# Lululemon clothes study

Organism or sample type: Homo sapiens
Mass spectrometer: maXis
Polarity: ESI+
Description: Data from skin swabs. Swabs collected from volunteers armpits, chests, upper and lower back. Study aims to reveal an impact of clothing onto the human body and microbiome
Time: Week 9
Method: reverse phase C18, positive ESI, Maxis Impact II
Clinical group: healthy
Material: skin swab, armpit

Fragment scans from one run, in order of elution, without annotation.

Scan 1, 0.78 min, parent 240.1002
86.0992, 11 | 113.0621, 24 | 156.0775, 11 | 165.0936, 16 | 167.0800, 23 | 179.0578, 20 | 190.9873, 9 | 194.0850, 26 | 205.0987, 20 | 221.0361, 16 | 223.0703, 18 | 240.1030, 100

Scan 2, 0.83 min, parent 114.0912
87.0439, 9 | 114.0910, 100

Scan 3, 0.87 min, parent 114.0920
96.0833, 34 | 114.0902, 100

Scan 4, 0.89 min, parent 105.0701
105.0378, 12 | 105.0702, 100

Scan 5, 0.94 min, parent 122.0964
84.9608, 20 | 88.0203, 17 | 105.0700, 89 | 106.0728, 26 | 122.0948, 100

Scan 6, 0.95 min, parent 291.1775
88.0409, 12 | 120.0835, 15 | 141.0898, 12 | 144.0824, 12 | 157.0827, 100 | 157.1189, 17 | 159.0972, 17 | 191.0640, 13 | 196.1013, 11 | 216.0880, 14 | 217.0904, 11 | 219.9695, 12 | 221.0933, 16 | 230.0949, 24 | 231.0879, 23 | 233.0692, 13 | 248.0761, 11 | 250.1097, 12 | 254.0874, 12 | 272.1193, 15 | 273.1913, 15 | 275.1076, 12

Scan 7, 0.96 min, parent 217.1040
95.0128, 18 | 107.1034, 21 | 117.0758, 25 | 141.0757, 18 | 147.0656, 20 | 149.0429, 22 | 156.0898, 19 | 157.0825, 26 | 158.0916, 16 | 159.1148, 16 | 171.1379, 18 | 181.0657, 20 | 181.1086, 23 | 183.0407, 18 | 183.0811, 24 | 183.1350, 25 | 191.0614, 28 | 199.0939, 21 | 203.0161, 18 | 207.0539, 19 | 209.0647, 18 | 217.1042, 100

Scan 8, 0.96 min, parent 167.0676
119.0101, 26 | 120.0812, 28 | 121.0830, 24 | 125.0618, 34 | 130.9671, 20 | 131.0464, 30 | 131.0509, 24 | 137.0179, 22 | 141.0591, 19 | 162.0092, 11 | 167.0689, 100

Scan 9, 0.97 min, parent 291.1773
127.0405, 11 | 130.0866, 10 | 131.0811, 11 | 139.0558, 11 | 141.0970, 12 | 157.0836, 100 | 158.0880, 13 | 158.9968, 7 | 177.9892, 10 | 186.1088, 7 | 187.1072, 9 | 202.0695, 10 | 207.0568, 11 | 212.1252, 8 | 212.9700, 7 | 230.0873, 10 | 238.1036, 8 | 248.0700, 9 | 273.0499, 12 | 275.1035, 8 | 275.1469, 8 | 289.1280, 8

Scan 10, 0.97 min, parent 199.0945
95.0847, 21 | 115.0014, 21 | 127.0944, 26 | 145.1039, 21 | 154.0414, 24 | 159.9676, 16 | 182.0747, 31 | 182.9868, 20 | 199.0925, 100

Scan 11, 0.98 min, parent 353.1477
157.0789, 18 | 185.1102, 16 | 189.0409, 18 | 191.0611, 31 | 197.0925, 19 | 209.0661, 14 | 211.0879, 15 | 217.1108, 15 | 219.0165, 18 | 219.0531, 64 | 220.0564, 22 | 221.0725, 14 | 225.0252, 18 | 225.1238, 16 | 227.0912, 14 | 229.1335, 14 | 234.0735, 17 | 237.0667, 100 | 249.0965, 14 | 279.1216, 21 | 307.1418, 34 | 307.1894, 17

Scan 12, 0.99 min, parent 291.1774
123.0388, 15 | 157.0844, 100 | 157.1125, 18 | 157.1488, 16 | 158.0664, 10 | 158.0877, 12 | 159.0896, 11 | 161.0725, 15 | 183.0998, 14 | 186.0896, 10 | 187.1369, 10 | 203.0982, 10 | 215.0587, 17 | 230.0720, 16 | 233.9029, 11 | 237.0291, 11 | 247.1015, 11 | 255.0087, 11 | 261.2188, 10 | 268.9942, 15 | 275.1036, 11 | 289.1312, 11

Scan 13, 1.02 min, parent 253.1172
102.0529, 16 | 120.0812, 22 | 130.0500, 18 | 139.0509, 27 | 154.0758, 23 | 159.0643, 20 | 163.1262, 26 | 166.0837, 42 | 169.1297, 22 | 179.0772, 22 | 194.0844, 23 | 195.0984, 16 | 199.0599, 31 | 207.1128, 23 | 209.0874, 24 | 211.9943, 17 | 236.2018, 20 | 243.1292, 18 | 253.1157, 100

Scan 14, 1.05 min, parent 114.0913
97.0640, 13 | 114.0913, 100

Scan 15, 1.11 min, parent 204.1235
127.0359, 14 | 127.1235, 17 | 141.0961, 22 | 144.0812, 12 | 146.0336, 13 | 146.0611, 13 | 147.0643, 12 | 153.1281, 15 | 153.9572, 16 | 159.1147, 14 | 167.0642, 12 | 167.1106, 14 | 170.0633, 19 | 185.0791, 13 | 186.9381, 11 | 187.0879, 12 | 188.0707, 100 | 189.0762, 10

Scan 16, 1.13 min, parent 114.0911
97.0639, 15 | 114.0902, 100

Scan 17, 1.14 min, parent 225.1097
108.0886, 23 | 120.0835, 23 | 121.0851, 23 | 125.0573, 16 | 125.0862, 18 | 128.0367, 11 | 133.0308, 22 | 152.1612, 5 | 166.9588, 21 | 167.0720, 20 | 177.9758, 23 | 178.1006, 20 | 179.0640, 19 | 206.0780, 17 | 207.0423, 21 | 207.0623, 27 | 207.1386, 18 | 207.1885, 15 | 209.1538, 30 | 225.1071, 100

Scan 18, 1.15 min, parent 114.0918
113.0576, 19 | 114.0593, 17 | 114.0917, 100

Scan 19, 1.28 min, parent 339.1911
96.0775, 18 | 110.0707, 12 | 127.0785, 16 | 144.0835, 16 | 146.0634, 17 | 146.1153, 16 | 157.0877, 16 | 159.1121, 16 | 160.0807, 10 | 188.0707, 100 | 189.0718, 22 | 205.0967, 47 | 205.1445, 10 | 206.0404, 10 | 206.0984, 10 | 207.0793, 10 | 226.1138, 17 | 240.9882, 10 | 245.0270, 11 | 281.1512, 15 | 317.0932, 17 | 337.1003, 27

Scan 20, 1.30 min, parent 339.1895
120.0792, 21 | 127.0495, 19 | 127.0899, 14 | 146.0609, 18 | 150.0584, 13 | 157.0791, 11 | 165.9440, 17 | 166.0877, 10 | 171.0650, 18 | 175.0760, 33 | 183.1026, 34 | 188.0695, 100 | 189.0627, 13 | 189.0818, 9 | 205.0642, 19 | 205.0974, 77 | 206.1014, 34 | 245.0306, 11 | 260.1869, 11 | 295.0399, 19 | 314.0089, 11 | 337.1003, 14

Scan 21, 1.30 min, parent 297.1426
83.0499, 18 | 84.0839, 24 | 126.1018, 25 | 139.0464, 23 | 141.0875, 11 | 151.0383, 15 | 163.1493, 24 | 165.0857, 21 | 170.1104, 19 | 179.0855, 30 | 183.1018, 28 | 215.0823, 17 | 237.0753, 9 | 257.0356, 24 | 261.0292, 14 | 277.1457, 16 | 280.1542, 25 | 295.3547, 9 | 297.1458, 100

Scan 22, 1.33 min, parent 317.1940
114.0934, 13 | 136.0707, 10 | 146.0626, 8 | 150.0608, 8 | 157.0869, 15 | 158.0840, 10 | 159.0896, 10 | 171.1118, 9 | 183.0959, 12 | 187.9907, 8 | 188.0725, 100 | 188.1573, 14 | 205.0718, 13 | 205.0969, 42 | 205.1411, 7 | 206.0985, 10 | 211.0243, 9 | 213.1124, 11 | 237.0844, 12 | 245.1021, 11 | 254.8975, 10 | 271.0245, 10

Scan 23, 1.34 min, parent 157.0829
95.0632, 25 | 97.0070, 19 | 98.0001, 25 | 99.0457, 23 | 116.0716, 17 | 132.0815, 16 | 139.0769, 25 | 157.0844, 100

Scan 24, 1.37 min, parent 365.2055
110.0729, 6 | 115.1102, 5 | 132.0792, 4 | 133.0905, 5 | 146.0360, 6 | 146.0625, 5 | 159.0898, 11 | 165.0549, 9 | 174.1600, 4 | 183.0957, 4 | 188.0709, 76 | 189.0733, 22 | 202.0410, 5 | 205.0974, 100 | 205.1411, 5 | 206.0999, 12 | 208.9868, 5 | 232.1762, 6 | 233.0844, 7 | 236.9862, 5 | 251.1043, 9 | 305.0918, 5

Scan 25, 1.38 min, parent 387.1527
125.0884, 7 | 131.0559, 9 | 146.0614, 7 | 170.0583, 6 | 183.0859, 6 | 183.1041, 9 | 185.0858, 6 | 188.0704, 100 | 188.1136, 6 | 189.0461, 7 | 189.0755, 28 | 190.0743, 10 | 203.0982, 9 | 205.0522, 7 | 205.0959, 42 | 206.0980, 19 | 207.1025, 7 | 210.0591, 7 | 225.1089, 6 | 229.1508, 6 | 259.0508, 9 | 275.0905, 6

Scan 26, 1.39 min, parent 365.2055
101.9726, 4 | 118.0690, 5 | 136.0753, 5 | 137.0621, 4 | 146.0602, 11 | 159.1072, 5 | 165.0534, 5 | 169.1221, 4 | 170.0565, 8 | 183.1001, 4 | 185.0533, 5 | 188.0712, 100 | 188.8545, 4 | 189.0742, 17 | 204.7904, 5 | 205.0973, 68 | 206.0999, 18 | 207.0641, 9 | 223.0520, 5 | 230.1022, 4 | 275.1730, 4 | 282.9911, 4

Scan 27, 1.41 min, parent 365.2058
130.1639, 14 | 132.0863, 12 | 144.0790, 10 | 146.0598, 16 | 158.0916, 13 | 159.1074, 13 | 165.0535, 20 | 167.1082, 12 | 170.0611, 9 | 180.0929, 9 | 182.0775, 9 | 183.0758, 10 | 183.0997, 25 | 184.1035, 18 | 188.0708, 100 | 189.0722, 23 | 203.0815, 10 | 205.0985, 80 | 206.1015, 20 | 253.1394, 10 | 253.1647, 10 | 273.0829, 9

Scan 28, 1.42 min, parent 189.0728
117.0565, 23 | 117.0715, 23 | 118.0410, 21 | 118.0670, 30 | 123.0478, 31 | 124.8437, 30 | 139.0747, 23 | 142.0709, 20 | 142.1303, 22 | 143.0750, 33 | 143.1101, 39 | 144.0830, 57 | 146.0604, 100 | 146.0957, 23 | 147.0536, 23 | 160.0760, 21 | 170.0611, 51 | 180.0837, 33 | 189.0750, 61

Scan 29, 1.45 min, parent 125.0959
83.0844, 27 | 97.0640, 29 | 107.0870, 19 | 125.0944, 100

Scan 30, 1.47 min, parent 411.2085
128.1045, 18 | 156.0795, 23 | 170.9660, 16 | 181.0470, 24 | 183.1011, 100 | 183.1647, 17 | 184.0983, 15 | 203.0587, 16 | 217.0817, 18 | 221.1349, 19 | 238.1959, 16 | 251.0975, 16 | 251.1274, 31 | 253.0063, 15 | 253.1108, 19 | 267.0753, 19 | 280.1242, 18 | 306.1330, 27 | 329.1211, 17 | 369.1587, 17 | 394.1876, 21 | 394.2192, 17

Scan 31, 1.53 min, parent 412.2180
110.0708, 16 | 110.0979, 14 | 128.1076, 15 | 138.0711, 13 | 143.0861, 11 | 156.0752, 48 | 183.1321, 13 | 184.1036, 13 | 185.1048, 13 | 193.0926, 16 | 198.0610, 14 | 225.1046, 12 | 228.1338, 13 | 239.1247, 16 | 251.1178, 13 | 253.1359, 13 | 255.1233, 15 | 265.0793, 12 | 267.0608, 12 | 394.2120, 13 | 409.9033, 23 | 412.2168, 100

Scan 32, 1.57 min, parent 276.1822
85.0306, 22 | 99.0596, 11 | 101.0596, 26 | 107.0683, 24 | 115.0932, 17 | 133.1066, 12 | 145.0846, 13 | 159.0946, 16 | 166.9896, 24 | 173.0396, 13 | 176.0522, 10 | 190.0716, 14 | 191.0007, 13 | 217.1050, 20 | 240.1298, 11 | 244.1708, 16 | 248.0855, 17 | 252.0345, 15 | 259.0700, 13 | 259.1437, 17 | 269.0922, 20 | 276.1812, 100

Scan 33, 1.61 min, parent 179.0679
124.0506, 50 | 141.9618, 56 | 143.1125, 41 | 144.1053, 88 | 146.0362, 100 | 179.0660, 66

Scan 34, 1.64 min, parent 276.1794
85.0177, 14 | 95.0846, 19 | 97.0619, 24 | 115.0760, 19 | 130.0479, 15 | 137.0971, 16 | 142.0660, 18 | 148.9309, 13 | 159.1021, 13 | 204.1184, 14 | 218.1126, 18 | 223.1303, 18 | 225.1149, 15 | 232.0760, 11 | 237.1150, 16 | 239.1278, 16 | 241.1461, 19 | 252.0440, 16 | 254.7480, 23 | 257.0098, 13 | 257.1503, 17 | 276.1832, 100

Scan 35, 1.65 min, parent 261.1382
86.0952, 71 | 118.0429, 80 | 132.0790, 66 | 132.1111, 77 | 133.1064, 74 | 144.0810, 71 | 159.0793, 86 | 170.1152, 74 | 185.0883, 57 | 198.1140, 91 | 203.0242, 57 | 203.0830, 83 | 209.1525, 71 | 210.1628, 54 | 215.1373, 100 | 217.0754, 57 | 222.1039, 63 | 227.1690, 63 | 229.1031, 69 | 242.2387, 57 | 245.0926, 80 | 246.0973, 66

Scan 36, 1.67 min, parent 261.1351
84.0729, 9 | 125.0617, 11 | 130.0661, 9 | 131.0696, 11 | 132.1026, 11 | 157.0865, 15 | 159.0922, 10 | 159.1625, 12 | 163.0348, 11 | 170.0593, 14 | 171.0701, 8 | 173.0842, 11 | 188.0617, 12 | 198.1172, 8 | 203.0782, 11 | 208.1355, 10 | 216.1378, 14 | 218.1362, 10 | 233.0784, 12 | 243.0798, 12 | 245.0938, 22 | 261.1334, 100

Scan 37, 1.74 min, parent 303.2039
99.0478, 16 | 111.0823, 17 | 112.0815, 27 | 113.0238, 13 | 116.0738, 17 | 130.0797, 13 | 170.0350, 13 | 171.1118, 20 | 175.1210, 24 | 182.1526, 17 | 184.0713, 17 | 186.1196, 13 | 188.0453, 24 | 200.1124, 19 | 215.0676, 17 | 226.1320, 14 | 228.1309, 15 | 242.1120, 15 | 244.0588, 15 | 266.1797, 14 | 301.1643, 17 | 303.2000, 100

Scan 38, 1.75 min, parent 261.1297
102.0591, 11 | 107.0827, 8 | 143.1100, 6 | 149.0890, 12 | 178.0741, 14 | 179.1121, 9 | 188.0672, 8 | 190.0909, 12 | 198.9927, 6 | 201.0854, 9 | 209.1078, 5 | 215.0559, 8 | 221.0697, 9 | 225.1495, 8 | 227.1634, 7 | 233.0770, 9 | 242.1368, 5 | 243.0146, 6 | 243.0457, 5 | 244.1366, 6 | 245.0762, 12 | 261.1289, 100

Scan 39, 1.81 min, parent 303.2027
110.0937, 10 | 112.0751, 10 | 130.0932, 14 | 137.0667, 10 | 140.0838, 9 | 143.1051, 12 | 158.0902, 12 | 161.0270, 10 | 165.1162, 9 | 167.0719, 12 | 175.1207, 9 | 176.1128, 9 | 191.0694, 15 | 201.1057, 10 | 214.9914, 9 | 256.0528, 10 | 268.1616, 21 | 275.1101, 10 | 285.1778, 10 | 285.2035, 9 | 285.2836, 10 | 303.2032, 100

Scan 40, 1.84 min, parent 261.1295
101.0636, 15 | 109.1013, 13 | 129.0640, 15 | 129.0912, 17 | 130.0659, 13 | 161.0927, 13 | 165.0932, 17 | 166.1003, 15 | 183.1024, 13 | 188.0779, 11 | 199.8587, 9 | 225.1088, 13 | 225.1492, 15 | 227.1269, 12 | 227.1572, 9 | 228.1638, 13 | 235.0769, 9 | 237.1363, 13 | 242.1769, 16 | 243.1634, 9 | 250.1189, 14 | 261.1281, 100

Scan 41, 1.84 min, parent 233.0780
117.0670, 15 | 171.1351, 8 | 172.0037, 13 | 181.0896, 15 | 186.1104, 22 | 190.1319, 15 | 199.0936, 11 | 200.0784, 18 | 200.1009, 12 | 213.9212, 14 | 215.0294, 12 | 217.0726, 16 | 217.1049, 11 | 217.1460, 19 | 220.1082, 8 | 233.0780, 100

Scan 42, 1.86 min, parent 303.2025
115.0846, 9 | 120.0661, 8 | 128.1066, 7 | 132.0884, 7 | 137.0589, 7 | 140.0792, 7 | 153.0567, 7 | 158.1465, 7 | 167.1106, 6 | 175.1173, 7 | 184.0696, 9 | 193.0456, 8 | 204.1952, 8 | 205.0955, 7 | 217.1240, 9 | 225.1568, 12 | 227.1753, 8 | 250.1569, 6 | 258.0773, 7 | 267.1617, 6 | 268.1675, 15 | 303.2044, 100

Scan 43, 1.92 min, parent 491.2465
111.0802, 63 | 128.1087, 10 | 129.0668, 28 | 130.0512, 11 | 144.0810, 14 | 147.0755, 14 | 171.0907, 17 | 194.1232, 16 | 215.1198, 13 | 217.0988, 10 | 218.1741, 10 | 223.0993, 10 | 239.1360, 19 | 240.1221, 21 | 257.1486, 74 | 258.1504, 45 | 259.1466, 11 | 275.1600, 100 | 276.1624, 15 | 283.1147, 12 | 283.1616, 10 | 355.2113, 14

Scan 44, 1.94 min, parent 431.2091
101.0695, 27 | 111.0808, 59 | 112.0835, 19 | 129.0683, 27 | 130.0492, 18 | 147.0766, 43 | 152.0211, 18 | 183.0463, 43 | 201.0536, 23 | 203.0400, 28 | 239.9845, 26 | 240.1201, 19 | 257.1504, 100 | 268.0923, 36 | 269.1218, 23 | 275.1592, 47 | 276.1573, 31 | 288.0857, 19 | 310.1093, 19 | 329.1143, 41 | 373.0955, 27 | 415.1241, 28

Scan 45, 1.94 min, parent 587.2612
182.1094, 12 | 195.0845, 10 | 215.1345, 15 | 216.1434, 14 | 217.1577, 12 | 257.1534, 10 | 258.1635, 14 | 268.0966, 10 | 275.1569, 13 | 297.1435, 12 | 310.1527, 14 | 311.1460, 12 | 313.1164, 100 | 313.1903, 20 | 314.1187, 44 | 314.1991, 13 | 315.1268, 11 | 435.2365, 12 | 459.1719, 11 | 489.2474, 15 | 501.1327, 11 | 584.3260, 12

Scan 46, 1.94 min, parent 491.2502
101.0715, 15 | 111.0816, 26 | 129.0631, 13 | 144.0740, 14 | 147.0533, 13 | 147.0789, 17 | 211.1427, 10 | 214.1629, 9 | 215.0732, 10 | 215.1316, 11 | 239.1431, 7 | 240.1018, 10 | 240.1238, 26 | 240.1512, 12 | 250.0370, 13 | 257.1494, 100 | 258.1588, 21 | 260.1287, 14 | 275.1628, 91 | 276.1635, 22 | 297.1435, 6 | 449.4896, 6

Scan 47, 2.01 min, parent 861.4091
183.0440, 14 | 201.0590, 16 | 219.0606, 10 | 228.0707, 9 | 232.1368, 9 | 245.0522, 11 | 251.0814, 10 | 257.1461, 13 | 268.0511, 9 | 268.0975, 10 | 275.1594, 31 | 313.1150, 22 | 329.1119, 18 | 330.1130, 12 | 347.2177, 11 | 371.1168, 13 | 415.1180, 23 | 459.1750, 25 | 501.1847, 29 | 502.1948, 20 | 587.2593, 100 | 588.2634, 36

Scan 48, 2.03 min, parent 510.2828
111.0832, 23 | 147.0775, 22 | 166.8609, 19 | 209.0818, 24 | 224.0673, 19 | 227.0882, 21 | 236.1353, 18 | 241.1244, 22 | 251.0963, 23 | 257.1493, 67 | 257.1822, 27 | 259.1533, 33 | 275.1609, 100 | 276.1691, 49 | 297.1390, 37 | 298.1402, 18 | 309.1401, 20 | 323.0970, 20 | 388.0511, 18 | 402.1106, 20 | 403.1895, 18 | 506.7300, 16

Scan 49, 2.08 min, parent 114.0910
96.0835, 28 | 114.0918, 100

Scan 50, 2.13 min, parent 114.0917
83.0498, 20 | 114.0913, 100

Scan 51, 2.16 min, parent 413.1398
136.0405, 21 | 137.0598, 23 | 158.1115, 24 | 162.0421, 32 | 169.1402, 22 | 173.0921, 25 | 184.0701, 45 | 190.0716, 25 | 202.1033, 34 | 211.0243, 27 | 211.0966, 24 | 223.0580, 24 | 229.1336, 28 | 234.0772, 24 | 239.1294, 27 | 253.1106, 23 | 259.1566, 24 | 281.1030, 100 | 311.0585, 27 | 313.0426, 24 | 330.1440, 26 | 411.1931, 23

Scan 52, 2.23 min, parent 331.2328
85.0360, 34 | 109.0762, 22 | 114.0910, 22 | 115.0802, 27 | 134.1008, 26 | 149.0631, 64 | 165.0700, 24 | 165.1391, 41 | 167.0700, 100 | 201.1161, 39 | 205.0923, 24 | 215.1285, 25 | 216.1492, 26 | 223.0677, 26 | 228.0733, 26 | 245.2233, 22 | 255.1038, 23 | 259.0793, 23 | 268.0866, 26 | 273.1447, 24 | 303.1223, 23 | 331.2311, 78

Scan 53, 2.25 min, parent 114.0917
96.0852, 7 | 114.0918, 100

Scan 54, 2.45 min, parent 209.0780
80.9919, 13 | 95.0826, 20 | 105.0338, 18 | 110.0686, 18 | 119.0904, 15 | 120.0791, 15 | 126.1262, 13 | 133.1019, 13 | 139.0509, 13 | 149.0601, 12 | 150.0997, 13 | 153.0910, 13 | 164.1146, 17 | 185.0342, 13 | 190.1346, 18 | 191.0391, 15 | 191.1410, 18 | 193.0814, 14 | 193.1423, 16 | 197.0588, 16 | 201.1248, 16 | 209.0767, 100

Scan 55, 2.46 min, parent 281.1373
115.0589, 23 | 120.0806, 55 | 121.0839, 29 | 132.1005, 30 | 137.0620, 34 | 142.1039, 38 | 142.9551, 32 | 166.9818, 28 | 168.0566, 32 | 170.0868, 32 | 187.0116, 30 | 204.0386, 25 | 220.0964, 23 | 223.1351, 27 | 235.1532, 24 | 241.0173, 30 | 245.1643, 24 | 255.0786, 23 | 261.7951, 31 | 265.1414, 80 | 277.9747, 30 | 281.1346, 100

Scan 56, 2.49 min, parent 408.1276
103.0371, 35 | 106.0275, 61 | 139.1097, 27 | 148.0984, 30 | 159.1222, 35 | 165.0190, 26 | 166.0516, 28 | 181.1137, 27 | 193.0878, 25 | 193.1174, 28 | 207.1425, 24 | 237.1105, 39 | 243.0796, 28 | 250.0660, 48 | 257.0864, 29 | 260.1545, 27 | 273.0792, 39 | 278.1646, 93 | 312.1481, 40 | 323.1363, 27 | 400.1681, 28 | 408.1264, 100

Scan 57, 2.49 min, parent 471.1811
121.0193, 15 | 129.9547, 17 | 207.0709, 15 | 209.0587, 17 | 215.0441, 16 | 233.0934, 18 | 234.0879, 19 | 253.0935, 16 | 257.1886, 17 | 259.0891, 17 | 266.1080, 18 | 267.1109, 26 | 283.0714, 15 | 283.1497, 30 | 315.1106, 18 | 317.1395, 20 | 324.1968, 16 | 338.0976, 17 | 341.1216, 15 | 377.9337, 17 | 440.1738, 17 | 471.1858, 100

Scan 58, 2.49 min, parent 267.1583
96.0482, 20 | 119.0904, 25 | 162.0989, 23 | 173.0998, 21 | 188.0780, 21 | 191.1107, 21 | 203.0868, 22 | 207.1167, 30 | 208.1153, 23 | 209.1278, 21 | 217.0110, 24 | 219.0253, 20 | 222.1694, 35 | 223.0950, 22 | 231.1456, 20 | 232.1336, 23 | 248.1826, 22 | 249.1105, 82 | 250.1442, 21 | 251.0269, 34 | 251.1089, 31 | 267.1557, 100

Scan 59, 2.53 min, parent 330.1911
105.0704, 15 | 107.0475, 17 | 123.0825, 37 | 124.1013, 14 | 149.0595, 16 | 151.0754, 22 | 166.0847, 11 | 169.0856, 11 | 173.0944, 11 | 174.9886, 11 | 176.1034, 32 | 179.0691, 11 | 190.1262, 11 | 193.1006, 11 | 199.1434, 12 | 201.1274, 12 | 249.1087, 13 | 249.1716, 11 | 251.0613, 11 | 283.1692, 20 | 296.1418, 13 | 330.1900, 100

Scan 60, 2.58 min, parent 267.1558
95.0496, 9 | 162.0217, 8 | 173.1391, 8 | 177.1106, 9 | 178.1085, 9 | 178.1271, 9 | 183.0781, 7 | 188.1177, 8 | 193.0925, 7 | 202.1088, 6 | 203.1435, 9 | 207.1453, 7 | 209.1277, 10 | 211.0993, 7 | 223.0221, 13 | 231.1449, 7 | 248.1324, 11 | 249.0807, 8 | 249.1175, 19 | 249.1477, 19 | 251.1310, 9 | 267.1537, 100
